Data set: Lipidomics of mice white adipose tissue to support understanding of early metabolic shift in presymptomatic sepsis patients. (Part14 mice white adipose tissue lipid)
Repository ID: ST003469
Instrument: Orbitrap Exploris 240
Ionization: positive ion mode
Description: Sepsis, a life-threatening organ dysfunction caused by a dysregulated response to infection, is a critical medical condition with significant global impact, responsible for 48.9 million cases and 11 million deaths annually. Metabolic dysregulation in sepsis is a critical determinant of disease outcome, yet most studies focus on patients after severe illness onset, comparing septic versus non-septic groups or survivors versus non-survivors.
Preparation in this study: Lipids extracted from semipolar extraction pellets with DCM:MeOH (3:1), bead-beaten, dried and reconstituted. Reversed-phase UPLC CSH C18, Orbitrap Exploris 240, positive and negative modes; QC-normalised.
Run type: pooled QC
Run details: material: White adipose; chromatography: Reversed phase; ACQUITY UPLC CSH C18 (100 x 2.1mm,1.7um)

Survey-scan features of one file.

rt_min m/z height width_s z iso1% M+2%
12.23 1009.165 1.5e6 16 1 73 50
12.23 937.270 8.0e5 12 - - -
12.25 1087.251 1.4e6 12 1 84 -
12.25 1086.250 1.3e6 13 - - -
12.25 913.237 1.2e6 12 1 44 20
12.25 964.301 8.2e5 12 - - -
12.25 965.302 8.1e5 12 - - -
12.26 1102.266 5.1e6 14 1 63 41
12.26 1100.266 4.7e6 13 - - -
12.29 762.601 6.5e6 14 1 47 -
12.30 1101.267 4.9e6 13 - - -
12.30 1072.234 3.1e6 12 1 90 82
12.31 740.266 3.3e6 11 - - -
12.31 1105.264 1.0e6 12 1 39 -
12.31 743.264 8.4e5 10 - - -
12.33 1166.282 7.2e5 12 - - -
12.34 610.221 3.5e6 12 1 62 43
12.34 741.267 2.0e6 11 - - -
12.35 1134.254 6.6e6 12 1 102 106
12.35 742.265 1.6e6 11 - - -
12.35 1148.308 1.3e6 13 1 102 102
12.37 1163.286 1.7e6 11 - - -
12.38 1191.317 2.7e6 12 1 93 68
12.38 1190.316 2.2e6 13 - - -
12.38 1176.294 6.1e5 14 1 108 103
12.42 1164.284 1.8e6 11 1 63 -
12.42 1162.285 1.7e6 12 - - -
12.42 622.221 6.7e5 10 1 59 42
12.47 834.259 2.4e6 15 1 81 67
12.48 702.568 6.9e5 12 - - -
12.49 837.257 9.5e5 14 1 46 -
12.50 1013.324 9.8e5 10 - - -
12.51 672.261 6.7e5 8 - - -
12.54 1014.324 7.5e5 9 - - -
12.55 1030.174 7.5e5 12 1 62 -
12.56 605.454 1.1e6 13 - - -
12.56 918.311 6.5e5 12 - - -
12.57 938.285 3.5e6 11 1 89 87
12.57 589.480 2.1e6 12 1 44 -
12.57 1010.327 2.1e6 12 1 83 -
12.58 892.388 3.2e6 11 - - -
12.58 584.525 2.7e6 12 1 46 -
12.58 907.313 1.0e6 12 1 50 58
12.58 1027.175 7.3e5 12 - - -
12.59 359.028 2.5e6 12 - - -
12.59 919.309 1.5e6 13 - - -
12.59 429.089 9.6e5 8 - - -
12.59 1029.176 7.8e5 12 - - -
12.60 202.078 7.6e6 14 - - -
12.60 894.204 3.3e6 10 1 46 -
12.60 915.231 1.8e6 12 1 56 38
12.60 967.309 9.9e5 3 - - -
12.60 877.273 8.0e5 11 1 72 -
12.60 901.295 6.6e5 12 - - -
12.61 815.213 4.1e6 10 1 81 -
12.61 299.062 3.3e6 12 1 26 18
12.61 893.389 2.3e6 9 - - -
12.61 818.212 1.6e6 8 1 53 -
12.61 728.558 1.4e6 12 1 54 -
12.61 906.316 1.2e6 8 - - -
12.61 308.026 8.0e5 11 - - -
12.61 415.037 7.3e5 8 - - -
12.61 908.303 6.0e5 10 - - -
12.62 934.346 6.0e6 11 1 79 71
12.62 1100.266 5.4e6 11 1 109 -
12.62 1072.234 2.2e6 12 1 88 -
12.62 894.389 2.1e6 12 - - -
12.62 933.324 1.8e6 12 - - -
12.62 203.086 1.8e6 15 - - -
12.62 268.978 1.7e6 9 - - -
12.62 285.010 1.5e6 8 - - -
12.62 894.445 1.1e6 11 - - -
12.62 894.148 1.1e6 11 - - -
12.62 360.029 9.6e5 9 - - -
12.62 1089.252 8.1e5 12 - - -
12.62 943.305 7.3e5 7 - - -
12.62 281.051 7.2e5 10 - - -
12.62 1065.135 5.9e5 14 - - -
12.62 223.071 5.8e5 12 - - -
12.63 355.070 3.8e6 12 1 28 28
12.63 1086.247 1.4e6 10 1 85 -
12.63 879.273 8.2e5 8 - - -
12.63 944.309 7.2e5 10 - - -
12.63 832.241 7.1e5 10 - - -
12.64 817.213 3.4e6 10 - - -
12.64 634.541 1.1e6 9 - - -
12.64 1028.178 1.0e6 13 - - -
12.64 223.078 1.0e6 11 - - -
12.64 203.081 1.0e6 12 - - -
12.64 223.328 7.1e5 12 - - -
12.64 223.578 6.1e5 11 - - -
12.65 811.669 4.5e6 14 1 55 20
12.65 445.120 1.2e6 15 1 48 -
12.65 1066.137 7.4e5 12 1 103 61
12.67 1088.253 1.2e6 12 - - -
12.67 225.043 6.2e5 14 - - -
12.68 914.232 2.3e6 16 - - -
12.68 810.598 1.5e6 14 1 52 -
12.68 1051.159 6.2e5 6 - - -
12.69 786.658 8.2e5 13 - - -
12.69 1076.233 6.4e5 14 - - -
12.71 936.269 7.1e5 9 - - -
12.71 937.269 6.8e5 9 - - -
12.72 965.302 6.0e6 10 1 89 51
12.72 964.302 5.8e6 10 - - -
12.72 785.654 1.9e6 13 - - -
12.76 834.216 5.8e5 23 1 73 63
12.81 686.573 5.9e5 12 - - -
12.82 677.455 1.0e6 12 1 49 -
12.82 661.481 9.8e5 12 1 47 -
12.83 991.184 2.4e6 12 - - -
12.83 656.525 2.2e6 12 1 44 12
12.83 990.187 1.9e6 10 - - -
12.85 823.278 6.0e5 10 - - -
12.87 1018.266 8.3e5 14 - - -
12.89 665.510 6.7e5 14 - - -
12.90 822.277 1.4e6 12 - - -
12.91 660.556 1.6e6 18 1 50 -
12.91 951.199 7.3e5 16 - - -
12.93 632.474 1.1e6 10 - - -
12.93 797.588 8.8e5 12 1 34 -
12.94 612.547 9.2e5 10 1 14 -
12.94 950.201 7.6e5 15 - - -
12.94 949.199 7.1e5 14 - - -
12.96 615.496 4.6e6 10 1 37 -
12.96 631.470 2.4e6 11 - - -
12.96 796.585 1.7e6 14 - - -
12.96 638.572 7.7e5 9 - - -
12.99 1133.333 7.3e5 12 1 85 50
13.00 1076.270 7.4e5 8 1 91 103
13.01 668.263 2.4e6 10 1 58 41
13.04 1223.249 8.0e5 24 - - -
13.04 566.551 7.7e5 9 1 55 -
13.04 1225.246 6.1e5 16 1 64 -
13.04 1132.333 5.9e5 12 - - -
13.05 1016.266 4.8e6 7 - - -
13.05 864.647 5.9e5 9 1 64 -
13.06 989.184 2.4e6 5 - - -
13.06 1010.325 2.0e6 11 1 100 75
13.06 776.231 7.7e5 75 - - -
13.07 1026.283 7.2e6 7 1 100 92
13.07 1005.167 4.3e6 7 1 87 91
13.07 991.184 4.1e6 5 1 58 41
13.07 990.189 3.6e6 5 - - -
13.08 877.160 2.0e6 7 1 73 69
13.08 676.552 9.2e5 7 1 35 -
13.08 838.633 8.3e5 10 - - -
13.09 1015.267 8.3e6 7 - - -
13.09 967.211 4.8e6 7 - - -
13.09 970.208 3.6e6 7 1 50 25
13.09 1017.265 2.0e6 7 - - -
13.09 1010.253 1.2e6 8 - - -
13.09 1050.152 6.3e5 6 - - -
13.10 968.210 5.5e6 7 - - -
13.10 1072.235 5.0e6 5 1 91 90
13.10 1011.253 1.5e6 7 - - -
13.10 1051.154 1.5e6 5 1 52 35
13.10 1042.226 1.1e6 5 - - -
13.10 1065.134 1.0e6 5 1 96 110
13.10 928.267 6.0e5 7 - - -
13.11 1086.249 3.3e6 5 1 95 93
13.11 814.632 2.7e6 8 1 49 20
13.11 1148.308 2.3e6 6 1 87 95
13.11 1028.182 1.5e6 6 1 91 63
13.11 1160.231 1.3e6 5 1 99 61
13.11 1043.227 1.2e6 5 - - -
13.11 686.573 1.1e6 6 1 51 -
13.11 1027.184 1.1e6 4 - - -
13.11 891.212 1.0e6 5 1 81 52
13.11 969.311 9.9e5 6 - - -
13.11 722.528 7.4e5 5 - - -
13.11 1299.236 5.8e5 3 - - -
13.12 663.454 2.2e6 7 1 51 -
13.12 1104.173 1.5e6 5 1 75 101
13.12 1176.293 1.5e6 5 1 117 100
13.12 1003.288 1.0e6 11 1 64 -
13.12 708.512 8.5e5 9 1 52 -
13.12 1206.366 6.4e5 3 1 86 -
13.13 1190.316 7.1e6 4 1 115 105
13.13 1060.254 4.7e6 5 1 67 42
13.13 652.588 4.5e6 3 1 49 -
13.13 1118.224 2.9e6 5 - - -
13.13 924.271 2.4e6 10 - - -
13.13 1162.292 1.9e6 5 1 107 -
13.13 1166.284 9.6e5 4 - - -
13.13 1117.228 9.5e5 4 - - -
13.13 745.455 7.5e5 3 - - -
13.13 1283.217 7.5e5 3 - - -
13.13 789.079 6.9e5 3 - - -
13.13 1175.285 6.3e5 3 - - -
13.14 575.503 8.5e6 4 1 40 9
13.14 313.274 7.2e6 4 - - -
13.14 638.572 6.8e6 3 1 42 -
13.14 1254.188 5.8e6 5 1 104 -
13.14 834.257 5.5e6 3 1 82 73
13.14 651.145 5.4e6 3 1 56 -
13.14 1058.256 4.5e6 5 - - -
13.14 1310.252 4.4e6 5 1 100 -
13.14 593.514 4.3e6 4 1 46 15
13.14 1119.224 3.2e6 5 1 81 57
13.14 1164.287 2.5e6 5 - - -
13.14 680.480 2.1e6 5 - - -
13.14 1222.326 2.1e6 3 1 107 -
13.14 677.466 2.0e6 4 - - -
13.14 968.312 2.0e6 7 - - -
13.14 870.310 1.8e6 3 1 73 68
13.14 1225.324 1.7e6 3 1 92 -
13.14 1140.254 1.7e6 5 1 29 -
13.14 684.204 1.3e6 3 1 61 -
13.14 682.541 1.1e6 4 - - -
13.14 1056.349 1.1e6 3 - - -
13.14 1260.185 1.0e6 3 - - -
13.14 1224.249 9.5e5 16 - - -
13.14 1238.263 7.3e5 10 - - -
13.14 683.483 7.0e5 4 - - -
13.14 1054.354 6.9e5 3 - - -
13.14 820.181 6.4e5 3 - - -
13.15 954.263 1.6e6 3 - - -
13.17 1255.281 2.2e6 3 - - -
13.18 281.051 2.8e6 6 - - -
13.19 1099.321 7.9e6 5 - - -
13.19 429.089 7.8e6 4 1 40 -
13.19 268.581 4.0e6 5 - - -
13.19 308.026 3.8e6 5 - - -
13.19 223.064 3.2e6 6 - - -
13.19 268.822 3.2e6 3 - - -
13.19 360.363 1.8e6 12 - - -
13.20 371.101 7.4e6 4 - - -
13.20 445.120 6.4e6 5 - - -
13.20 268.082 5.1e6 4 - - -
13.20 268.332 4.6e6 4 - - -
13.20 1057.285 4.4e6 5 - - -
13.20 268.831 3.7e6 4 - - -
13.20 227.449 3.2e6 5 - - -
13.20 225.043 3.2e6 6 - - -
13.20 268.322 2.8e6 6 - - -
13.20 266.999 2.4e6 4 - - -
13.20 283.030 2.0e6 5 - - -
13.21 1113.334 6.8e6 5 - - -
13.21 415.037 3.4e6 5 - - -
13.21 268.072 3.4e6 5 - - -
13.21 341.018 3.1e6 5 - - -
13.22 1081.307 6.9e6 6 - - -
13.22 361.025 3.6e6 4 - - -
13.23 972.207 2.9e6 3 - - -
13.23 991.237 2.6e6 6 - - -
13.24 814.634 3.2e6 4 - - -
13.24 877.161 1.9e6 4 - - -
13.25 339.289 7.7e6 3 - - -
13.25 337.274 7.2e6 4 - - -
13.25 662.572 3.8e6 3 - - -
13.25 876.304 2.4e6 3 - - -
13.25 1148.306 2.1e6 3 1 112 81
13.25 1011.253 2.1e6 3 - - -
13.25 1086.323 2.1e6 3 - - -
13.25 1088.322 1.8e6 3 - - -
13.25 664.458 1.8e6 22 - - -
13.26 678.604 6.7e6 4 1 49 -
13.26 834.257 5.6e6 4 - - -
13.26 835.258 5.3e6 4 1 72 42
13.26 624.236 5.0e6 3 - - -
13.26 1104.173 3.7e6 3 1 100 90
13.26 1050.205 2.2e6 5 - - -
13.26 1160.233 2.1e6 4 - - -
13.26 626.235 1.9e6 3 - - -
13.26 1012.327 1.6e6 3 - - -
13.26 692.619 1.6e6 3 - - -
13.26 1108.166 1.3e6 3 - - -
13.26 709.501 1.3e6 3 - - -
13.27 1162.228 3.0e6 3 - - -
13.27 1010.326 2.4e6 3 - - -
13.27 1010.252 1.8e6 5 - - -
13.27 772.580 1.7e6 3 - - -
13.27 810.474 1.4e6 4 - - -
13.27 628.195 1.3e6 18 - - -
13.27 1003.285 1.2e6 18 - - -
13.27 830.610 1.1e6 6 - - -
13.28 663.454 3.3e6 21 - - -
13.28 1255.281 2.7e6 21 - - -
13.28 802.248 1.6e6 3 1 73 -
13.28 1029.178 1.3e6 3 1 55 -
13.28 764.571 1.3e6 17 - - -
13.28 824.983 1.1e6 5 - - -
13.28 832.236 7.6e5 7 - - -
13.30 632.525 4.5e6 4 1 46 -
13.30 388.394 3.3e6 31 1 32 -
13.30 952.262 3.2e6 3 1 88 87
13.30 799.669 2.9e6 5 1 48 -
13.30 1237.264 2.0e6 14 1 91 -
13.30 777.574 1.6e6 4 - - -
13.30 637.485 1.6e6 4 - - -
13.30 1352.407 1.5e6 3 1 124 -
13.30 803.591 1.3e6 6 - - -
13.30 1280.387 1.1e6 6 - - -
13.30 1235.253 1.1e6 5 - - -
13.30 811.600 9.5e5 4 - - -
13.30 806.968 8.6e5 3 - - -
13.31 1012.267 6.0e6 8 1 102 89
13.31 1222.326 5.6e6 5 - - -
13.31 1026.282 5.0e6 7 1 97 84
13.31 773.654 2.7e6 5 1 68 -
13.31 816.598 1.6e6 5 1 68 -
13.31 775.794 1.1e6 5 - - -
13.31 739.551 8.1e5 8 - - -
13.31 823.604 7.5e5 6 - - -
13.31 800.034 7.3e5 3 - - -
13.31 837.617 6.3e5 6 - - -
13.32 1223.327 7.3e6 4 1 111 81
13.32 642.546 1.9e6 5 1 58 -
13.32 785.689 1.3e6 4 - - -
13.32 822.603 7.8e5 5 - - -
13.32 723.532 7.8e5 15 - - -
13.33 536.613 6.2e6 4 1 33 -
13.33 1179.194 1.2e6 13 1 96 74
13.33 814.937 8.7e5 6 - - -
13.33 795.254 8.4e5 4 3 139 -
13.33 780.465 7.2e5 4 - - -
13.33 1234.254 6.9e5 3 - - -
13.34 596.526 1.8e6 4 - - -
13.34 1258.186 1.2e6 14 - - -
13.34 1178.194 9.9e5 12 - - -
13.34 601.481 9.3e5 3 - - -
13.35 662.572 4.2e6 8 - - -
13.35 983.259 2.7e6 3 - - -
13.35 982.258 2.5e6 4 - - -
13.35 667.527 1.8e6 4 1 50 -
13.36 1116.356 2.3e6 12 - - -
13.36 1236.261 1.9e6 14 - - -
13.36 627.496 8.9e5 5 - - -
13.36 824.612 8.4e5 11 - - -
13.37 964.302 4.3e6 3 1 90 -
13.37 622.541 2.1e6 6 1 49 -
13.37 1311.251 2.0e6 10 1 88 -
13.37 950.285 1.9e6 5 1 87 77
13.37 896.295 1.7e6 6 1 56 -
13.37 1310.252 1.5e6 11 - - -
13.38 892.299 8.5e6 5 1 85 65
13.38 1049.150 3.4e6 5 - - -
13.38 937.271 2.4e6 4 1 87 57
13.38 936.269 2.3e6 4 - - -
13.38 1254.190 1.9e6 15 - - -
13.38 1239.262 1.4e6 15 - - -
13.38 852.257 1.4e6 8 - - -
13.38 658.541 1.2e6 7 - - -
13.38 848.623 1.1e6 7 - - -
13.38 605.585 9.3e5 3 - - -
13.38 816.215 8.6e5 3 - - -
13.38 1315.251 5.8e5 3 - - -
13.39 1162.283 6.7e6 5 1 101 89
13.39 565.567 2.6e6 5 1 44 -
13.39 1256.187 2.3e6 16 1 79 -
13.39 1071.219 1.3e6 5 - - -
13.39 716.583 9.9e5 3 - - -
13.39 598.541 9.2e5 3 - - -
13.39 1259.185 7.7e5 8 - - -
13.40 802.632 4.7e6 5 1 50 -
13.40 1132.276 4.0e6 5 1 98 -
13.40 1028.180 3.3e6 5 1 96 49
13.40 1027.179 3.1e6 5 - - -
13.40 1065.134 3.1e6 5 1 100 97
13.40 1222.248 2.1e6 14 1 108 110
13.40 638.656 1.8e6 5 1 59 -
13.40 1155.182 1.2e6 6 - - -
13.40 1447.362 9.4e5 3 1 78 74
13.40 1161.266 9.0e5 11 - - -
13.40 950.199 7.9e5 4 - - -
13.40 682.278 7.5e5 3 - - -
13.40 1160.181 6.8e5 6 - - -
13.40 1008.949 6.5e5 6 - - -
13.40 1043.772 6.2e5 6 - - -
13.40 772.621 5.8e5 6 - - -
13.41 1086.251 7.8e6 6 1 100 97
13.41 1051.152 5.8e6 5 1 76 47
13.41 1050.156 5.1e6 5 - - -
13.41 1178.297 3.8e6 6 - - -
13.41 794.313 2.0e6 3 1 68 54
13.41 1256.281 1.5e6 18 - - -
13.41 1010.167 1.4e6 9 1 85 60
13.41 1091.247 1.4e6 5 1 53 -
13.41 1070.218 1.1e6 3 - - -
13.41 776.231 1.0e6 13 - - -
13.41 1181.294 9.3e5 11 - - -
13.41 368.425 8.6e5 16 - - -
13.41 297.083 7.2e5 13 - - -
13.41 1328.208 6.7e5 8 1 131 -
13.41 765.575 6.4e5 11 - - -
13.41 803.263 5.9e5 5 - - -
13.42 799.669 3.8e6 5 1 61 15
13.42 780.591 2.8e6 5 1 51 -
13.42 826.633 2.7e6 4 1 48 -
13.42 937.127 2.3e6 4 1 94 78
13.42 663.576 2.2e6 8 - - -
13.42 748.621 1.9e6 5 1 41 -
13.42 1208.274 1.4e6 15 - - -
13.42 843.627 1.4e6 4 - - -
13.42 722.529 1.3e6 19 - - -
13.42 1054.156 1.3e6 6 1 49 -
13.42 681.484 1.3e6 21 - - -
13.42 1099.216 1.2e6 6 - - -
13.42 804.669 7.9e5 3 - - -
